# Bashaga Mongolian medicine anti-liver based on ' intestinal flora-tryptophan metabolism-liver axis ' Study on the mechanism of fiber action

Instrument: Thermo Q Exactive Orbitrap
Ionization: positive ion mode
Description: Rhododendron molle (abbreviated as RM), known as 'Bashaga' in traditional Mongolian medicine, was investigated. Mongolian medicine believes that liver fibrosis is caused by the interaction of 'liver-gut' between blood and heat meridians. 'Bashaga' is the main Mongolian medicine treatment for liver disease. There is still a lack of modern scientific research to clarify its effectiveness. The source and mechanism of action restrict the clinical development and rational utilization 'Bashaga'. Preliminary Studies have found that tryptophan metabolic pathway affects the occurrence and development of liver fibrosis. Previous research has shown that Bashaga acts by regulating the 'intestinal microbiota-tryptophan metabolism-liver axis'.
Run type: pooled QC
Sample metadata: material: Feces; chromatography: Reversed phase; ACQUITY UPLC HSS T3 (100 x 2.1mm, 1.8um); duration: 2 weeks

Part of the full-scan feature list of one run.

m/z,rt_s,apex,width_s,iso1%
203.1798,383,3.0e5,13,-
173.1328,383,3.0e5,13,-
145.1014,383,2.9e5,15,-
265.1799,383,2.8e5,9,-
517.3504,383,2.3e5,17,-
537.2237,383,2.2e5,17,-
545.3240,383,2.2e5,15,-
181.0650,383,2.1e5,11,-
494.1971,383,2.0e5,17,-
186.9565,383,2.0e5,46,-
531.3663,383,1.9e5,26,-
471.3113,383,1.9e5,17,-
200.2499,383,1.8e5,67,-
301.2163,383,1.8e5,20,-
496.1962,383,1.7e5,17,-
327.2531,383,1.7e5,11,-
466.3322,383,1.7e5,13,-
489.3577,383,1.5e5,35,-
307.2632,383,1.5e5,13,-
356.3524,385,1.8e6,7,23
385.3426,385,1.5e6,11,-
407.3310,385,1.2e6,15,25
300.2898,385,1.2e6,11,-
473.3262,385,1.1e6,11,31
189.1640,385,6.1e5,13,-
335.2195,385,5.3e5,22,-
358.3319,385,4.7e5,9,-
423.3619,385,4.0e5,11,-
463.3419,385,3.7e5,13,-
514.3182,385,3.4e5,11,-
401.3417,385,3.0e5,11,-
367.2465,385,2.9e5,15,-
231.1745,385,2.0e5,15,-
441.3715,385,1.5e5,24,-
326.3053,385,1.4e5,15,-
110.5222,388,1.4e6,54,-
310.3105,388,1.2e6,7,-
230.0636,388,1.2e6,7,-
249.1850,388,5.6e5,11,-
400.3785,388,5.4e5,7,-
311.6983,388,5.3e5,11,32
631.3590,388,4.5e5,15,46
112.5200,388,4.4e5,37,-
468.2597,388,3.7e5,9,-
320.6848,388,3.4e5,11,-
319.6846,388,3.4e5,11,-
181.9780,388,1.4e5,56,-
328.3211,390,1.7e6,11,20
411.2894,390,2.8e5,15,-
586.3592,390,2.4e5,15,-
599.3918,390,2.0e5,6,-
203.9713,390,1.9e5,82,-
191.1795,390,1.6e5,26,-
354.9321,390,1.4e5,98,-
478.2931,392,2.3e6,6,29
326.3781,392,1.3e6,9,20
268.1151,392,9.7e5,11,26
260.1291,392,5.4e5,11,-
440.3092,392,4.9e5,9,-
289.6286,392,3.5e5,11,-
288.6284,392,3.4e5,9,-
269.1152,392,3.2e5,11,-
110.0679,392,2.8e5,17,-
409.3466,394,2.4e6,11,31
422.2665,394,2.1e6,11,29
299.2581,394,1.6e6,22,19
879.5462,394,1.2e6,6,48
445.3678,394,1.1e6,9,29
251.1278,394,6.3e5,11,-
391.3362,394,3.1e5,11,-
233.1901,394,2.5e5,13,-
325.2373,396,9.7e5,11,-
277.1799,396,3.4e5,30,-
307.2268,396,2.9e5,9,-
674.4674,396,1.7e5,11,-
353.2687,398,2.0e6,11,24
393.2611,398,9.6e5,9,-
300.3261,398,9.2e5,11,16
455.3153,398,7.5e5,9,-
400.3419,398,4.3e5,7,-
112.5198,398,4.3e5,11,-
261.2215,398,3.1e5,15,-
427.2077,398,2.5e5,9,-
616.3455,398,2.2e5,13,-
319.2265,398,2.0e5,15,-
317.2109,398,1.4e5,11,-
439.3571,401,2.3e6,13,36
482.3243,401,9.4e5,9,-
337.2370,401,7.2e5,9,-
421.3465,401,6.9e5,13,-
366.3366,401,1.9e5,9,-
130.1542,401,1.8e5,26,-
544.3399,403,9.8e5,9,34
431.3154,403,3.6e5,24,-
459.3469,405,1.0e6,11,-
316.3210,405,8.0e5,11,-
330.3367,405,8.0e5,11,-
170.0966,405,5.9e5,24,-
395.3311,405,4.6e5,15,-
656.3485,405,3.9e5,15,-
321.2579,407,2.4e6,11,-
215.1796,407,1.8e6,11,19
195.1382,407,1.2e6,11,-
257.1537,407,1.1e6,11,-
411.3582,407,1.1e6,13,-
189.1639,407,1.0e6,11,-
203.1796,407,9.3e5,11,-
436.2822,407,8.8e5,13,-
175.1484,407,7.2e5,11,-
147.1170,407,6.9e5,11,-
207.1382,407,6.8e5,13,-
181.1224,407,5.3e5,11,-
121.1015,407,4.1e5,11,-
167.1069,407,3.6e5,11,-
187.1483,407,3.6e5,13,-
163.1482,407,3.3e5,11,-
107.0860,407,2.6e5,15,-
173.1327,407,2.6e5,15,-
192.0656,409,2.4e6,9,-
415.2818,409,2.2e6,11,-
243.2109,409,2.1e6,11,-
832.4534,409,1.9e6,9,37
470.2963,409,1.6e6,11,-
564.3319,409,1.5e6,9,-
490.2463,409,1.5e6,11,-
665.4601,409,1.4e6,9,48
568.3402,409,1.4e6,6,-
229.1952,409,1.3e6,15,-
528.3381,409,1.3e6,11,-
688.4473,409,1.2e6,9,34
837.4076,409,1.2e6,9,-
398.2415,409,1.1e6,9,-
675.3195,409,1.1e6,6,-
247.1694,409,1.0e6,11,-
201.1639,409,1.0e6,11,-
221.1537,409,9.8e5,11,-
309.2059,409,9.4e5,9,-
135.1170,409,9.3e5,11,-
275.2007,409,9.2e5,11,-
161.1326,409,8.8e5,11,-
529.2719,409,8.2e5,9,-
291.1956,409,8.1e5,9,-
248.1487,409,8.0e5,11,-
513.3559,409,7.3e5,9,-
573.3182,409,7.2e5,9,-
133.1014,409,7.1e5,11,-
502.2927,409,6.8e5,19,-
483.3087,409,6.8e5,9,-
415.3207,409,6.6e5,24,-
263.2006,409,6.6e5,11,-
261.1850,409,6.5e5,11,-
311.2217,409,6.0e5,22,-
663.4440,409,6.0e5,11,-
591.3349,409,5.6e5,17,-
145.1013,409,5.3e5,11,-
249.1850,409,5.3e5,15,-
149.1327,409,5.2e5,11,-
546.3217,409,5.2e5,11,-
159.1170,409,4.9e5,11,-
174.0552,409,4.8e5,6,-
278.1961,409,4.7e5,11,-
499.3404,409,4.5e5,9,-
302.2689,409,4.5e5,17,-
200.2451,409,4.2e5,22,-
515.3716,409,4.0e5,11,-
301.2161,409,4.0e5,11,-
477.3200,409,3.9e5,13,-
345.2056,409,3.7e5,11,-
331.2067,409,3.7e5,24,-
517.3513,409,3.7e5,15,-
489.3201,409,3.6e5,15,-
177.1276,409,3.5e5,11,-
445.2777,409,3.4e5,9,-
119.0860,409,3.3e5,13,-
217.1952,409,3.3e5,13,-
519.3302,409,3.2e5,15,-
193.1226,409,3.1e5,11,-
515.3350,409,3.0e5,19,-
479.3368,409,2.8e5,11,-
453.3363,409,2.8e5,15,-
547.3611,409,2.8e5,9,-
220.1545,409,2.8e5,37,-
429.3365,409,2.7e5,13,-
131.0858,409,2.6e5,11,-
449.2879,409,2.5e5,17,-
514.3206,409,2.5e5,15,-
336.2381,409,2.5e5,6,-
470.2760,409,2.5e5,17,-
529.3147,409,2.4e5,13,-
442.3019,409,2.4e5,22,-
558.3847,409,2.3e5,30,-
189.1276,409,2.3e5,13,-
503.3357,409,2.3e5,11,-
289.2164,409,2.2e5,19,-
468.3687,409,2.2e5,17,-
471.3106,409,2.2e5,22,-
303.2319,409,2.1e5,24,-
489.2321,409,2.1e5,11,-
349.2371,409,2.1e5,17,-
223.1695,409,2.1e5,11,-
